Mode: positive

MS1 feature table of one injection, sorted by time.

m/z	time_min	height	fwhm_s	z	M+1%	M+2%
175.022	1.53	3.8e1	5	-	-	-
215.014	1.53	3.4e1	5	-	-	-
287.964	1.54	3.1e1	4	-	-	-
187.106	1.54	3.0e1	7	-	-	-
272.560	1.54	2.2e1	4	-	-	-
339.075	1.54	2.0e1	5	-	-	-
201.954	1.54	1.8e1	3	-	-	-
106.059	1.54	1.5e1	6	-	-	-
275.012	1.55	8.4e1	4	-	-	-
155.036	1.55	7.3e1	6	-	-	-
348.056	1.55	4.8e1	7	-	-	-
293.567	1.55	2.3e1	3	-	-	-
727.035	1.55	2.1e1	4	-	-	-
183.028	1.55	1.7e1	4	-	-	-
140.006	1.55	1.7e1	4	-	-	-
291.953	1.55	1.7e1	3	-	-	-
229.153	1.56	4.7e1	4	-	-	-
633.050	1.56	2.0e1	4	-	-	-
348.062	1.57	4.7e1	5	-	-	-
113.969	1.57	2.2e1	5	-	-	-
589.029	1.58	2.1e1	3	-	-	-
131.059	1.58	1.6e1	3	-	-	-
275.985	1.61	2.5e1	5	-	-	-
211.965	1.61	2.4e1	3	-	-	-
128.956	1.62	1.9e1	5	-	-	-
113.973	1.64	2.5e1	3	-	-	-
256.960	1.64	2.1e1	5	-	-	-
127.045	1.65	3.3e1	4	-	-	-
228.967	1.66	4.7e1	7	-	-	-
211.961	1.66	2.2e1	5	-	-	-
120.071	1.66	1.7e1	5	-	-	-
190.077	1.68	1.9e1	5	-	-	-
148.061	1.69	3.4e1	4	-	-	-
158.962	1.72	3.6e1	16	-	-	-
139.007	1.73	1.9e1	4	-	-	-
127.042	1.73	2.8e1	9	-	-	-
130.972	1.73	2.2e1	11	-	-	-
143.037	1.74	1.6e1	9	-	-	-
141.964	1.75	5.5e1	17	-	-	-
113.968	1.78	2.1e1	7	-	-	-
313.560	1.81	3.9e1	4	-	-	-
130.971	1.81	3.1e1	5	-	-	-
290.558	1.81	2.6e1	4	-	-	-
257.558	1.81	2.0e1	4	-	-	-
390.988	1.81	1.4e1	4	-	-	-
697.044	1.82	5.2e1	4	-	-	-
172.061	1.82	2.9e1	5	-	-	-
106.055	1.82	1.7e1	2	-	-	-
816.241	1.83	1.9e1	3	-	-	-
169.013	1.84	1.9e1	4	-	-	-
166.061	1.85	4.6e1	4	-	-	-
417.000	1.85	3.6e1	4	-	-	-
229.151	1.86	6.1e1	9	-	-	-
205.116	1.86	2.4e1	5	-	-	-
147.047	1.87	7.9e1	6	-	-	-
380.024	1.87	3.3e1	3	-	-	-
290.132	1.87	1.4e1	5	-	-	-
524.168	1.88	7.2e1	2	-	-	-
119.054	1.88	4.7e1	3	-	-	-
666.031	1.88	4.5e1	3	1	43	-
213.980	1.88	3.2e1	4	-	-	-
219.128	1.88	3.0e1	4	-	-	-
308.075	1.89	7.8e1	4	-	-	-
152.060	1.89	7.3e1	4	1	11	-
113.969	1.89	3.8e1	14	-	-	-
189.955	1.89	3.4e1	6	-	-	-
213.975	1.89	3.1e1	5	-	-	-
275.558	1.89	1.7e1	2	-	-	-
471.041	1.89	1.6e1	3	-	-	-
141.961	1.89	4.7e1	6	-	-	-
241.154	1.91	6.0e1	8	-	-	-
247.126	1.91	5.4e1	4	-	-	-
260.158	1.91	5.3e1	3	-	-	-
170.044	1.92	6.6e1	3	-	-	-
188.056	1.92	2.5e1	4	-	-	-
232.122	1.92	1.5e1	3	-	-	-
130.974	1.94	2.6e1	7	-	-	-
322.069	1.94	2.4e1	5	-	-	-
474.186	1.94	2.2e1	3	-	-	-
462.223	1.95	3.7e1	5	-	-	-
357.204	1.95	1.4e1	3	-	-	-
133.110	1.96	4.2e1	4	-	-	-
121.070	1.98	6.9e1	4	-	-	-
589.086	1.98	4.2e1	2	-	-	-
229.147	1.98	4.1e1	3	-	-	-
141.966	2.00	3.8e1	5	-	-	-
702.077	2.00	1.6e1	5	-	-	-
649.173	2.01	2.2e1	3	-	-	-
158.004	2.01	1.8e1	5	-	-	-
161.013	2.03	5.0e1	4	-	-	-
474.193	2.03	3.3e1	3	-	-	-
116.076	2.03	3.1e1	5	-	-	-
258.139	2.03	2.1e1	3	-	-	-
385.244	2.04	2.2e1	3	-	-	-
148.063	2.05	1.6e1	6	-	-	-
276.145	2.05	1.5e1	5	-	-	-
133.109	2.05	7.8e1	4	-	-	-
326.176	2.08	1.5e1	4	-	-	-
143.120	2.09	2.0e1	3	-	-	-
186.956	2.09	1.4e1	3	-	-	-
246.141	2.11	4.1e1	4	-	-	-
290.164	2.11	1.9e1	3	-	-	-
121.032	2.11	2.0e1	5	-	-	-
550.089	2.14	2.4e1	4	-	-	-
348.054	2.14	1.6e1	5	-	-	-
111.022	2.15	1.7e1	7	-	-	-
130.054	2.17	1.6e1	4	-	-	-
203.078	2.18	2.6e1	4	-	-	-
158.006	2.19	2.4e1	9	-	-	-
145.051	2.19	1.8e1	6	-	-	-
322.076	2.19	1.4e1	7	-	-	-
148.063	2.19	1.4e1	10	-	-	-
141.962	2.20	4.5e1	5	-	-	-
569.117	2.20	2.7e1	6	-	-	-
186.953	2.23	1.9e1	6	-	-	-
335.123	2.26	5.8e1	5	-	-	-
268.098	2.26	3.1e1	7	-	-	-
351.091	2.27	6.9e1	3	-	-	-
203.138	2.27	6.5e1	3	-	-	-
160.078	2.27	5.4e1	4	-	-	-
141.961	2.28	4.1e1	8	-	-	-
239.094	2.29	3.0e1	3	-	-	-
158.005	2.30	2.4e1	12	-	-	-
347.188	2.30	2.0e1	4	-	-	-
538.102	2.32	4.1e1	4	-	-	-
127.045	2.32	1.4e1	2	-	-	-
141.964	2.33	4.8e1	22	-	-	-
130.055	2.33	1.8e1	3	-	-	-
464.200	2.33	1.7e1	4	-	-	-
283.122	2.34	5.1e1	2	-	-	-
169.050	2.36	5.5e1	3	-	-	-
314.170	2.36	4.4e1	4	-	-	-
203.055	2.36	3.4e1	9	-	-	-
297.102	2.36	1.5e1	5	-	-	-
111.024	2.38	1.5e1	9	-	-	-
217.151	2.39	7.1e1	3	-	-	-
323.076	2.41	1.3e1	4	-	-	-
336.037	2.42	4.8e1	4	-	-	-
121.090	2.42	3.6e1	4	-	-	-
130.970	2.44	4.9e1	28	-	-	-
114.973	2.44	1.6e1	3	-	-	-
138.059	2.45	2.4e1	4	-	-	-
151.041	2.45	2.3e1	5	-	-	-
334.145	2.45	2.1e1	2	-	-	-
417.212	2.48	1.7e1	3	-	-	-
128.955	2.49	3.9e1	22	-	-	-
116.079	2.49	2.1e1	4	-	-	-
215.134	2.49	2.1e1	5	-	-	-
116.074	2.49	1.6e1	5	-	-	-
219.964	2.51	2.7e1	5	-	-	-
508.167	2.54	2.4e1	3	-	-	-
103.061	2.55	3.9e1	4	-	-	-
131.054	2.55	6.5e1	2	-	-	-
322.205	2.55	2.2e1	4	-	-	-
434.146	2.59	2.0e1	6	-	-	-
311.116	2.60	4.7e1	3	-	-	-
111.023	2.60	1.5e1	6	-	-	-
745.327	2.60	6.7e1	4	1	41	-
369.076	2.60	2.6e1	4	-	-	-
348.162	2.60	2.2e1	5	-	-	-
206.042	2.61	3.5e1	3	-	-	-
137.025	2.64	2.3e1	3	-	-	-
155.036	2.65	5.4e1	4	-	-	-
261.034	2.66	7.1e1	3	-	-	-
157.134	2.66	2.4e1	3	-	-	-
185.126	2.66	1.8e1	3	-	-	-
391.193	2.66	1.7e1	4	-	-	-
158.008	2.68	2.5e1	10	-	-	-
111.023	2.70	2.2e1	4	-	-	-
202.108	2.71	5.6e1	4	-	-	-
114.975	2.71	1.4e1	5	-	-	-
132.106	2.73	1.8e1	4	-	-	-
435.054	2.73	1.5e1	2	-	-	-
279.124	2.74	5.9e1	3	-	-	-
158.085	2.74	1.8e1	3	-	-	-
111.027	2.76	1.9e1	5	-	-	-
246.143	2.77	6.0e1	4	-	-	-
141.963	2.77	4.6e1	12	-	-	-
516.199	2.77	3.5e1	3	-	-	-
171.030	2.77	2.3e1	5	-	-	-
113.969	2.78	5.7e1	53	-	-	-
322.199	2.79	3.6e1	2	-	-	-
143.125	2.79	1.6e1	3	-	-	-
128.957	2.81	4.1e1	12	-	-	-
102.022	2.82	1.4e1	14	-	-	-
132.107	2.85	4.7e1	3	-	-	-
189.124	2.87	6.7e1	4	-	-	-
130.972	2.87	5.3e1	32	-	-	-
186.955	2.88	2.9e1	8	-	-	-
177.058	2.88	2.3e1	3	-	-	-
599.150	2.88	1.4e1	3	-	-	-
363.153	2.89	2.9e1	4	-	-	-
111.024	2.91	2.7e1	16	-	-	-
474.145	2.93	4.6e1	3	-	-	-
229.145	2.93	4.2e1	4	-	-	-
135.106	2.93	6.7e1	2	-	-	-
158.004	2.93	3.0e1	14	-	-	-
128.955	2.94	3.8e1	10	-	-	-
116.074	2.95	1.5e1	6	-	-	-
229.153	2.96	4.6e1	6	-	-	-
130.012	2.98	1.7e1	8	-	-	-
158.964	2.99	8.1e1	56	-	-	-
141.962	2.99	4.5e1	7	-	-	-
113.967	3.00	5.0e1	4	1	16	22
206.043	3.05	3.4e1	4	-	-	-
136.065	3.05	2.7e1	5	-	-	-
113.968	3.07	4.9e1	7	-	-	-
253.112	3.09	7.3e1	3	-	-	-
186.954	3.09	3.0e1	9	-	-	-
147.049	3.09	2.8e1	4	-	-	-
231.168	3.09	7.6e1	3	-	-	-
604.239	3.09	1.5e1	4	-	-	-
158.964	3.11	8.1e1	45	-	-	-
113.970	3.11	5.9e1	36	-	-	-
490.141	3.11	3.6e1	6	-	-	-
177.057	3.12	2.6e1	3	-	-	-
348.163	3.12	1.7e1	4	-	-	-
158.006	3.15	3.3e1	14	-	-	-
102.019	3.15	2.0e1	6	-	-	-
111.020	3.16	1.4e1	7	-	-	-
223.109	3.19	4.3e1	2	-	-	-
190.081	3.19	3.5e1	4	-	-	-
574.205	3.20	3.1e1	3	-	-	-
237.082	3.20	2.7e1	3	-	-	-
159.092	3.20	2.6e1	3	-	-	-
146.062	3.20	5.2e1	4	-	-	-
192.065	3.20	2.5e1	3	-	-	-
249.072	3.22	7.6e1	4	-	-	-
411.066	3.22	6.0e1	4	-	-	-
165.055	3.22	3.9e1	3	-	-	-
309.156	3.22	1.5e1	7	-	-	-
249.067	3.23	6.2e1	4	-	-	-
267.125	3.24	3.7e1	4	-	-	-
141.965	3.24	3.3e1	4	-	-	-
625.178	3.24	2.0e1	2	-	-	-
166.085	3.25	2.3e1	2	-	-	-
743.156	3.26	2.7e1	5	-	-	-
128.954	3.27	3.7e1	7	-	-	-
409.063	3.27	2.4e1	4	-	-	-
141.963	3.30	4.3e1	15	-	-	-
380.165	3.30	1.5e1	3	-	-	-
171.067	3.31	4.5e1	3	-	-	-
207.061	3.31	3.6e1	2	-	-	-
128.957	3.33	4.4e1	15	-	-	-
265.147	3.34	5.1e1	3	-	-	-
649.251	3.34	2.8e1	2	-	-	-
781.382	3.35	8.2e1	3	-	-	-
227.161	3.35	5.9e1	3	-	-	-
757.177	3.35	5.5e1	4	-	-	-
482.000	3.35	4.1e1	2	-	-	-
389.195	3.35	2.9e1	2	-	-	-
191.141	3.35	2.5e1	3	-	-	-
485.983	3.35	2.3e1	6	-	-	-
195.064	3.36	8.3e1	4	-	-	-
1213.088	3.36	7.0e1	3	-	-	-
796.080	3.36	2.7e1	3	-	-	-
369.063	3.37	7.8e1	3	-	-	-
795.102	3.37	7.4e1	3	-	-	-
797.072	3.37	7.2e1	3	-	-	-
1212.080	3.37	4.3e1	2	-	-	-
190.048	3.37	6.7e1	3	-	-	-
305.977	3.37	4.6e1	4	-	-	-
485.069	3.37	2.0e1	3	-	-	-
410.047	3.37	1.8e1	5	-	-	-
581.111	3.38	3.7e1	4	-	-	-
500.027	3.38	1.4e1	4	-	-	-
551.885	3.41	4.9e1	3	-	-	-
207.064	3.41	1.7e1	3	-	-	-
111.027	3.42	1.9e1	4	-	-	-
147.042	3.42	1.7e1	3	-	-	-
472.209	3.43	4.6e1	4	-	-	-
481.060	3.43	2.0e1	3	-	-	-
609.142	3.45	6.9e1	3	-	-	-
130.971	3.46	4.5e1	26	-	-	-
105.037	3.48	3.2e1	3	-	-	-
583.124	3.49	5.4e1	4	-	-	-
186.955	3.50	2.5e1	7	-	-	-
757.170	3.50	1.4e1	4	-	-	-
287.971	3.51	1.4e1	6	-	-	-
409.060	3.53	6.1e1	6	-	-	-
797.085	3.53	3.0e1	4	-	-	-
195.063	3.54	5.8e1	4	-	-	-
747.082	3.54	2.7e1	2	-	-	-
305.979	3.54	2.5e1	6	-	-	-
798.078	3.54	1.5e1	4	-	-	-
195.066	3.55	8.0e1	4	-	-	-
117.096	3.55	6.5e1	3	-	-	-
127.080	3.55	6.0e1	3	-	-	-
425.032	3.55	4.0e1	4	-	-	-
529.984	3.55	2.4e1	4	-	-	-
439.979	3.56	5.9e1	5	-	-	-
409.052	3.56	5.5e1	5	-	-	-
440.984	3.56	3.6e1	5	-	-	-
727.156	3.57	2.6e1	3	-	-	-
295.117	3.58	5.0e1	3	-	-	-
158.003	3.59	2.4e1	5	-	-	-
1741.287	3.60	7.2e1	2	-	-	-
634.017	3.60	4.3e1	3	-	-	-
680.030	3.60	3.7e1	3	-	-	-
608.067	3.61	8.2e1	3	-	-	-
607.568	3.61	5.5e1	3	-	-	-
619.075	3.61	2.0e1	5	-	-	-
642.238	3.61	1.5e1	5	-	-	-
427.137	3.62	6.6e1	2	-	-	-
436.147	3.62	3.9e1	8	-	-	-
130.163	3.63	1.4e1	3	-	-	-
158.007	3.66	3.6e1	8	-	-	-
444.188	3.67	6.6e1	2	-	-	-
128.953	3.67	3.2e1	4	-	-	-
595.124	3.68	5.6e1	3	-	-	-
492.081	3.70	3.9e1	4	-	-	-
243.041	3.71	8.0e1	3	-	-	-
221.066	3.71	4.3e1	4	-	-	-
102.016	3.71	1.4e1	11	-	-	-
128.957	3.72	3.8e1	11	-	-	-
111.987	3.72	1.5e1	14	-	-	-
743.156	3.73	3.0e1	6	1	53	-
186.955	3.76	2.2e1	6	-	-	-
102.021	3.76	1.6e1	5	-	-	-
603.094	3.79	8.1e1	4	-	-	-
338.530	3.79	3.1e1	8	-	-	-
1185.163	3.80	3.5e1	5	-	-	-
345.200	3.80	2.1e1	3	-	-	-
1766.253	3.80	1.4e1	3	-	-	-
1775.261	3.80	1.4e1	6	-	-	-
584.505	3.81	8.5e1	3	-	-	-
580.753	3.81	3.9e1	4	-	-	-
332.208	3.81	2.2e1	3	-	-	-
629.091	3.81	2.0e1	4	-	-	-
1199.167	3.81	2.0e1	3	-	-	-
597.106	3.81	6.7e1	5	-	-	-
338.538	3.81	3.7e1	5	-	-	-
1796.200	3.81	3.6e1	6	1	81	-
318.190	3.81	2.9e1	2	-	-	-
604.107	3.81	2.3e1	6	-	-	-
924.553	3.83	2.1e1	5	-	-	-
637.042	3.83	1.8e1	4	-	-	-
607.563	3.84	7.9e1	6	-	-	-
585.129	3.84	6.8e1	3	-	-	-
158.966	3.84	5.5e1	7	-	-	-
473.224	3.84	3.6e1	3	-	-	-
605.081	3.84	2.5e1	4	-	-	-
615.090	3.84	2.1e1	5	-	-	-
925.086	3.84	1.5e1	4	-	-	-
634.026	3.86	7.4e1	8	-	-	-
600.570	3.86	1.8e1	5	-	-	-
599.568	3.86	2.4e1	3	-	-	-
600.072	3.87	5.7e1	4	-	-	-
1199.120	3.87	5.2e1	3	1	57	-
422.134	3.87	4.6e1	3	-	-	-
1167.172	3.87	2.9e1	2	-	-	-
1184.137	3.88	4.5e1	3	-	-	-
593.077	3.88	2.5e1	3	-	-	-
587.100	3.89	7.6e1	2	-	-	-
591.577	3.89	3.3e1	3	-	-	-
145.049	3.90	1.7e1	4	-	-	-
486.227	3.91	6.1e1	3	-	-	-
127.043	3.91	2.1e1	4	-	-	-
442.111	3.92	6.9e1	4	1	42	-
167.143	3.92	2.6e1	3	-	-	-
151.115	3.92	2.1e1	3	-	-	-
492.077	3.92	1.3e1	5	-	-	-
158.002	3.92	2.4e1	4	-	-	-
633.096	3.93	5.9e1	3	-	-	-
609.114	3.94	6.6e1	3	-	-	-
666.021	3.94	2.1e1	6	-	-	-
128.960	3.95	2.4e1	5	-	-	-
186.954	3.96	2.1e1	12	-	-	-
640.737	3.97	3.8e1	3	-	-	-
588.206	3.98	5.5e1	3	-	-	-
334.127	3.98	5.0e1	5	-	-	-
128.953	3.98	3.4e1	10	-	-	-
111.025	3.98	2.4e1	15	-	-	-
619.052	3.98	1.7e1	3	-	-	-
568.494	3.98	1.5e1	3	-	-	-
158.006	3.99	3.2e1	10	-	-	-
603.053	3.99	1.4e1	3	-	-	-
111.987	4.01	1.4e1	3	-	-	-
177.054	4.02	3.2e1	4	-	-	-
130.971	4.03	3.7e1	9	-	-	-
141.961	4.03	3.2e1	8	-	-	-
272.103	4.04	6.0e1	3	-	-	-
574.200	4.04	3.9e1	3	-	-	-
659.043	4.04	3.2e1	3	-	-	-
437.180	4.04	2.3e1	3	-	-	-
584.092	4.05	2.6e1	4	-	-	-
127.041	4.05	1.9e1	3	-	-	-
1717.287	4.06	3.3e1	4	-	-	-
1746.223	4.07	7.2e1	3	1	131	82
1151.182	4.07	6.9e1	5	1	55	-
1168.164	4.07	2.5e1	3	-	-	-
574.020	4.07	1.4e1	3	-	-	-
1151.202	4.08	5.9e1	5	1	64	-
1187.137	4.08	2.8e1	4	-	-	-
1181.137	4.08	1.4e1	4	-	-	-
565.680	4.08	7.7e1	4	-	-	-
664.023	4.08	6.7e1	10	-	-	-
591.568	4.08	5.8e1	4	2	116	-
787.172	4.08	2.8e1	3	-	-	-
141.964	4.08	2.6e1	4	-	-	-
